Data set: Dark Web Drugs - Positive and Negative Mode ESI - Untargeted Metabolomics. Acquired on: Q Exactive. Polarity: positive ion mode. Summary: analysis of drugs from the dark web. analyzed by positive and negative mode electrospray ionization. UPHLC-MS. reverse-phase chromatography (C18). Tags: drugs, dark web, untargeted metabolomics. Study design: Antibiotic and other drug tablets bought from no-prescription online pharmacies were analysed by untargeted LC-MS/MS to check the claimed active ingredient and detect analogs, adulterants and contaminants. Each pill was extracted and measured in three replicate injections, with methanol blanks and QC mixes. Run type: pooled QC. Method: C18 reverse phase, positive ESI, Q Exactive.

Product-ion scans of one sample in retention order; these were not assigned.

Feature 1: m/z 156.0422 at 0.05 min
72.9374; 3
74.0966; 16
90.9474; 3
112.0521; 2
113.9637; 2
114.9482; 2
114.9647; 2
130.0628; 11
132.9769; 2
156.0420; 100

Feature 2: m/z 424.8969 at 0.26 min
52.0377; 2
67.0633; 2
70.0786; 3
90.9766; 100
220.9342; 50
224.7544; 3
288.9218; 35
309.6713; 3

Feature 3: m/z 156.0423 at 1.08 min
72.9372; 2
74.0967; 13
90.9477; 2
113.9636; 4
114.9480; 2
114.9653; 3
130.0629; 11
132.9755; 2
137.9755; 1
156.0421; 100

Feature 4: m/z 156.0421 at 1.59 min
72.9374; 3
73.9378; 2
74.0966; 17
74.9307; 1
113.9635; 4
114.9660; 3
130.0631; 11
131.9743; 2
132.9757; 3
156.0420; 100

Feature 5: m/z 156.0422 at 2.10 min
72.9375; 4
73.9379; 2
74.0967; 15
113.9636; 7
114.9657; 5
115.9646; 2
130.0628; 11
131.9743; 4
132.9766; 4
156.0420; 100

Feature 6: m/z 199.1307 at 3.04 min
74.0967; 27
91.0541; 19
92.0575; 11
100.0754; 9
116.9620; 11
125.0026; 18
128.9508; 10
134.9723; 10
176.0132; 8
199.1305; 100

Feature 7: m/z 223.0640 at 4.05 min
91.0574; 12
92.0833; 7
118.0219; 7
176.9810; 22
199.9975; 11
207.0328; 11
223.0636; 100

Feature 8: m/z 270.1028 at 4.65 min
134.0911; 5
144.8237; 4
147.0461; 5
150.0258; 5
194.8358; 5
214.1118; 7
265.1320; 8
270.1026; 100

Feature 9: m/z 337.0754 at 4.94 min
57.0877; 4
109.9599; 6
214.1810; 7
266.7141; 6
337.0739; 100

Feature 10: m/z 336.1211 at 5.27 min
50.0671; 5
61.9207; 7
90.8767; 8
109.0122; 8
199.8271; 9
262.2314; 8
336.1212; 100

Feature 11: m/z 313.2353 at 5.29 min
74.0075; 6
84.9599; 13
192.9109; 8
210.9217; 7
220.9066; 7
248.8997; 19
266.9123; 17
304.7020; 6
313.2344; 100

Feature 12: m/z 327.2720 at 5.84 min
77.0056; 19
89.0600; 5
95.0159; 100
214.0965; 4
228.2618; 4
238.9529; 4
239.7479; 5
301.7827; 4
310.3099; 12
327.2716; 36

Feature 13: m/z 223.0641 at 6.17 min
66.3205; 16
69.8486; 18
75.5117; 16
91.9051; 23
124.6242; 20
155.2731; 22
200.6188; 19
207.0327; 19
223.0632; 100

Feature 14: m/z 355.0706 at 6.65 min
73.0471; 37
79.0212; 15
91.0575; 100
93.0368; 19
95.0157; 24
268.9777; 13
285.0096; 61
303.0205; 13
308.9001; 20
355.0706; 57

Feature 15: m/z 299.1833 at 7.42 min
91.9038; 11
175.8914; 5
202.0951; 5
253.1773; 14
299.1827; 100

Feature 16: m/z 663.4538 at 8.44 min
57.0703; 21
266.0298; 7
327.0776; 35
383.1414; 47
392.6577; 6
439.2028; 60
495.2652; 100
551.3284; 43
579.7407; 7
607.3890; 28

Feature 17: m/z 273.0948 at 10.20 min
61.0875; 5
65.0600; 6
85.9011; 7
150.1020; 9
189.0132; 7
227.8900; 10
250.9052; 10
254.2473; 14
273.0943; 100

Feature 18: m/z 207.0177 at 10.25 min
115.9641; 100
116.9719; 5
133.9746; 39
156.9907; 5
165.9910; 9
184.0015; 15
